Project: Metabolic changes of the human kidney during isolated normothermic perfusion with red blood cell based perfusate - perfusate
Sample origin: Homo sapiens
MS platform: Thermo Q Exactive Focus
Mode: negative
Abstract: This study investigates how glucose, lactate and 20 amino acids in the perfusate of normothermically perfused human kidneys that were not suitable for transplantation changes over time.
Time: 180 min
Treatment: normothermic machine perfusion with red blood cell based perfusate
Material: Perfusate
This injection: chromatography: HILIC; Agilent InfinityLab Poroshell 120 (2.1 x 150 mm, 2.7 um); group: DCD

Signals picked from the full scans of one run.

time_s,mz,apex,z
88,270.089,5.3e4,-
88,450.043,5.2e4,-
88,207.103,4.9e4,-
88,445.281,4.6e4,-
88,188.010,4.0e4,-
88,421.281,2.5e5,1
88,539.505,2.1e5,1
88,301.060,1.6e5,-
88,216.880,1.5e5,-
88,449.313,1.3e5,-
88,243.036,1.2e5,-
88,286.202,1.1e5,-
88,181.036,9.9e4,-
88,561.489,9.6e4,-
88,197.030,8.4e4,-
88,568.334,8.4e4,-
88,218.877,7.7e4,-
88,339.254,7.7e4,-
88,441.395,7.3e4,-
89,380.032,2.3e5,-
89,511.473,2.2e5,-
89,245.895,1.9e5,-
89,138.020,1.8e5,-
89,178.880,1.4e5,-
89,433.012,1.3e5,-
89,535.473,9.7e4,-
89,150.009,8.6e4,-
89,440.000,8.6e4,-
89,169.050,8.3e4,-
89,507.030,7.6e4,-
89,302.005,7.4e4,-
89,151.006,7.1e4,-
89,282.995,6.4e4,-
89,397.332,5.9e4,-
89,536.627,2.7e5,-
89,226.007,2.7e5,-
89,144.045,2.4e5,-
89,375.024,2.3e5,-
89,213.186,2.2e5,-
89,309.172,2.0e5,-
89,313.238,1.7e5,-
89,249.186,1.5e5,-
89,538.643,1.5e5,-
89,377.003,1.5e5,-
89,242.038,1.5e5,-
89,509.605,1.4e5,-
89,365.267,1.3e5,-
89,358.992,1.3e5,-
89,349.353,1.2e5,-
89,169.087,1.2e5,-
89,237.150,1.0e5,-
89,542.318,9.4e4,-
89,317.037,9.4e4,-
89,494.438,9.4e4,-
89,317.000,8.0e4,-
89,287.222,6.2e4,-
89,445.332,2.6e5,-
89,269.212,2.3e5,-
89,199.134,2.2e5,-
89,238.343,2.2e5,-
89,508.743,2.2e5,-
89,465.359,2.1e5,-
89,302.985,2.1e5,-
89,447.348,2.0e5,1
89,495.406,1.8e5,-
89,449.364,1.7e5,-
89,248.080,1.7e5,-
89,463.343,1.6e5,-
89,299.370,1.5e5,-
89,183.139,1.4e5,-
89,356.171,1.4e5,1
89,222.315,1.3e5,-
89,575.468,1.3e5,-
89,425.364,1.3e5,-
89,249.114,1.3e5,-
89,519.406,1.2e5,-
89,370.061,1.2e5,-
89,167.108,1.2e5,-
89,308.061,1.1e5,-
89,295.227,1.1e5,-
89,591.463,1.1e5,-
89,355.158,1.0e5,-
89,145.051,1.0e5,-
89,215.165,9.7e4,-
89,447.134,9.2e4,-
89,197.155,9.1e4,-
89,187.097,9.1e4,-
89,221.154,8.9e4,-
89,577.484,8.8e4,-
89,285.028,8.6e4,-
89,75.009,8.4e4,-
89,226.181,8.2e4,-
89,335.367,7.9e4,-
89,217.145,7.6e4,-
89,421.333,7.5e4,-
89,191.046,7.5e4,-
89,451.342,7.2e4,-
89,491.375,7.1e4,-
89,243.019,6.9e4,-
89,195.139,6.8e4,-
89,147.066,6.6e4,-
89,391.285,6.6e4,-
89,348.104,6.2e4,-
89,226.987,5.4e4,-
90,537.416,2.0e5,1
90,183.015,1.9e5,-
90,169.123,1.9e5,-
90,311.223,1.8e5,-
90,187.134,1.6e5,-
90,213.150,1.5e5,-
90,185.118,1.2e5,-
90,143.071,1.2e5,-
90,517.390,1.1e5,-
90,439.343,1.0e5,-
90,215.129,8.8e4,-
90,155.071,8.0e4,-
90,521.421,7.9e4,-
90,437.327,7.9e4,-
90,343.212,7.7e4,-
90,229.181,7.5e4,-
90,511.401,7.5e4,-
90,473.364,7.1e4,-
90,244.138,6.5e4,-
90,263.319,6.1e4,-
90,185.082,5.8e4,-
90,117.056,5.7e4,-
90,483.370,5.2e4,-
90,516.156,1.1e5,-
90,96.976,9.6e4,-
90,173.118,8.2e4,-
90,155.108,7.1e4,-
90,306.014,6.3e4,-
90,183.103,5.9e4,-
90,173.072,5.5e4,-
90,116.072,5.3e4,-
90,242.873,4.9e4,-
90,123.022,4.3e4,-
90,74.033,4.3e4,-
91,123.989,7.1e4,-
91,173.009,5.3e4,-
91,123.012,3.6e4,-
91,161.894,2.9e4,-
91,98.972,5.2e4,-
92,238.870,6.7e4,-
92,99.006,1.5e5,-
92,214.047,4.5e4,-
92,154.947,3.4e4,-
93,332.084,9.4e4,-
93,147.946,6.1e4,-
93,117.019,4.9e4,-
93,145.098,4.5e4,-
93,114.020,4.3e4,-
93,123.902,2.3e5,-
93,368.082,1.5e5,-
93,125.900,9.4e4,-
93,186.077,7.2e4,-
93,304.079,6.8e4,-
93,234.872,6.4e4,-
93,147.005,5.5e4,-
93,83.025,5.2e4,-
93,169.025,4.4e4,-
93,236.870,3.7e4,-
93,247.990,1.2e5,-
93,159.869,9.0e4,-
93,105.019,4.8e4,-
93,235.954,4.6e4,-
93,127.897,3.2e4,-
93,156.912,2.9e4,-
94,181.917,3.8e4,-
95,137.036,1.2e5,-
95,146.908,1.0e5,-
95,171.831,3.0e4,-
95,201.822,5.8e4,-
95,124.040,3.0e4,-
96,224.096,3.3e4,-
96,176.817,1.4e5,-
96,179.919,8.3e4,-
96,85.029,5.3e4,-
97,113.097,2.7e5,1
97,115.004,1.5e5,-
97,180.813,9.7e4,-
97,199.824,4.1e4,-
97,143.991,3.6e4,-
97,268.031,2.9e4,-
97,235.974,9.1e4,-
97,232.979,4.6e4,-
98,178.815,2.3e5,-
98,123.027,4.4e4,-
98,119.000,3.4e4,-
98,115.997,2.9e4,-
98,450.085,2.9e4,-
98,236.971,1.0e5,-
98,360.115,8.5e4,-
98,428.103,7.7e4,-
98,164.056,4.6e4,-
98,88.040,3.2e4,-
98,242.176,7.8e4,-
98,101.981,3.9e4,-
99,103.040,1.6e5,-
99,130.087,1.0e5,-
99,181.009,7.4e4,-
99,92.034,7.2e4,-
99,223.020,6.1e4,-
99,180.999,5.2e4,-
99,174.059,3.8e4,-
99,113.022,1.3e5,-
99,127.040,9.0e4,-
99,142.917,6.0e4,-
99,197.031,3.4e4,-
100,156.991,2.5e5,-
100,101.024,1.2e5,-
100,105.019,5.6e4,-
100,300.094,3.3e4,-
100,127.001,2.2e5,-
100,115.004,1.5e5,-
100,131.071,6.5e4,-
101,244.897,4.1e4,-
101,148.970,2.9e4,-
102,192.856,8.9e4,-
102,217.878,6.5e4,-
102,219.876,2.8e4,-
102,190.859,1.5e5,-
102,121.039,1.0e5,-
102,213.784,3.9e4,-
103,162.982,4.9e4,-
103,220.873,9.3e4,-
103,136.863,1.6e5,-
103,129.019,1.4e5,-
103,125.900,7.3e4,-
103,119.069,3.6e4,-
104,169.834,2.0e5,-
104,180.842,7.4e4,-
104,344.037,5.9e4,-
104,195.851,5.2e4,-
104,105.019,5.2e4,-
104,233.811,4.0e4,-
104,193.854,2.3e5,-
104,167.837,1.6e5,-
104,171.831,9.4e4,-
104,235.809,4.9e4,-
105,143.868,6.0e4,-
105,208.935,3.2e4,-
105,209.949,4.1e4,-
106,178.844,7.6e4,-
106,243.135,3.3e4,-
107,163.840,1.2e5,-
107,229.119,7.6e4,-
107,138.890,6.6e4,-
107,153.992,3.2e4,-
108,165.837,1.2e5,-
108,166.835,1.7e5,-
108,180.860,3.0e4,-
108,208.921,6.1e4,-
109,153.868,8.1e4,-
109,155.866,5.5e4,-
109,125.900,4.1e4,-
109,147.056,3.1e4,-
110,235.120,4.9e4,-
110,208.790,4.0e4,-
111,333.131,3.1e4,-
112,165.894,7.9e4,-
112,125.900,3.5e4,-
112,210.088,1.3e5,-
112,194.093,4.8e4,-
112,134.080,3.0e4,-
112,134.937,3.0e4,-
112,121.944,1.9e5,-
112,150.112,3.0e4,-
113,163.896,8.1e4,-
113,192.078,3.7e4,-
113,216.854,2.2e5,-
113,152.939,8.5e4,-
113,177.906,6.4e4,-
113,217.854,5.9e4,-
113,407.033,5.6e4,-
113,357.938,3.9e4,-
113,179.903,3.9e4,-
113,151.043,1.6e5,-
113,336.071,1.0e5,-
113,254.997,5.2e4,-
113,338.068,3.9e4,-
113,154.936,3.1e4,-
114,118.969,9.8e4,-
114,201.906,7.5e4,-
114,232.979,7.2e4,-
114,154.947,6.2e4,-
114,186.973,5.8e4,-
114,254.961,4.6e4,-
114,173.957,4.4e4,-
114,210.931,4.0e4,-
114,404.058,3.6e4,-
114,144.973,2.9e4,-
114,100.934,1.7e5,-
114,176.984,1.6e5,-
114,113.926,8.9e4,-
114,140.986,8.2e4,-
114,133.924,4.0e4,-
114,144.967,3.6e4,-
114,156.012,3.3e4,-
114,180.999,3.0e4,-
114,275.036,2.9e4,-
115,131.944,1.9e5,-
115,128.950,9.7e4,-
115,201.017,4.0e4,-
115,266.151,4.0e4,-
115,168.999,9.6e4,-
115,150.002,3.4e4,-
116,249.099,5.5e4,-
116,116.963,3.3e4,-
116,221.067,2.9e4,-
116,217.034,9.0e4,-
116,207.012,6.7e4,-
116,99.926,5.2e4,-
116,428.103,5.0e4,-
116,368.082,4.5e4,-
116,201.067,3.3e4,-
116,169.012,2.9e4,-
117,223.020,7.6e4,-
117,224.077,5.9e4,-
117,194.049,4.0e4,-
118,166.023,1.1e5,-
118,205.160,1.7e5,1
118,326.187,9.6e4,-
118,180.034,7.5e4,-
118,256.994,6.6e4,-
118,173.990,3.5e4,-
118,88.012,1.0e5,-
118,239.129,5.9e4,-
118,197.038,5.3e4,-
118,337.311,2.9e4,-
119,363.251,2.1e5,1
119,192.034,3.9e4,-
119,309.280,2.6e5,1
119,222.080,1.8e5,-
119,213.964,1.6e5,-
119,307.264,1.3e5,1
119,236.096,1.2e5,-
119,120.035,1.2e5,-
119,305.248,1.1e5,-
119,171.012,9.5e4,-
119,199.035,5.3e4,-
119,329.248,5.2e4,-
119,568.335,5.1e4,-
119,295.108,4.8e4,-
119,136.991,4.7e4,-
119,353.200,4.5e4,-
119,331.264,4.5e4,-
119,399.220,3.8e4,-
119,280.070,3.6e4,-
119,168.858,3.1e4,-
119,343.266,2.4e5,1
119,365.267,2.4e5,1
119,297.153,1.9e5,1
119,327.233,1.7e5,1
119,124.991,1.7e5,-
119,367.358,1.6e5,1
119,339.208,1.2e5,1
119,293.179,1.0e5,-
119,295.264,9.3e4,-
119,309.174,8.9e4,-
119,297.280,8.2e4,-
119,94.990,8.0e4,-
119,339.326,7.5e4,-
119,381.373,7.0e4,-
119,197.060,6.8e4,-
119,342.270,6.6e4,-
119,395.390,6.6e4,-
119,185.049,6.4e4,-
119,277.060,5.6e4,-
119,176.884,5.5e4,-
119,160.046,5.2e4,-
119,353.342,5.0e4,-
119,361.235,4.9e4,-
119,136.028,4.2e4,-
119,422.117,3.4e4,-
119,252.127,3.3e4,-
120,343.285,2.1e5,-
120,375.221,2.1e5,1
120,315.209,2.0e5,1
120,341.223,1.6e5,-
120,136.034,1.6e5,-
120,158.049,1.5e5,-
120,341.269,1.2e5,-
120,225.070,1.1e5,-
120,329.270,1.0e5,-
120,192.990,9.6e4,-
120,199.064,7.6e4,-
120,110.976,6.3e4,-
120,563.505,5.1e4,-
120,235.974,4.7e4,-
120,212.839,4.7e4,-
120,301.217,4.3e4,-
120,133.992,4.0e4,-
120,393.267,3.5e4,-
120,287.082,3.5e4,-
120,218.992,3.4e4,-
120,162.893,3.3e4,-
120,277.217,1.9e5,-
120,539.505,1.8e5,1
120,349.205,1.4e5,-
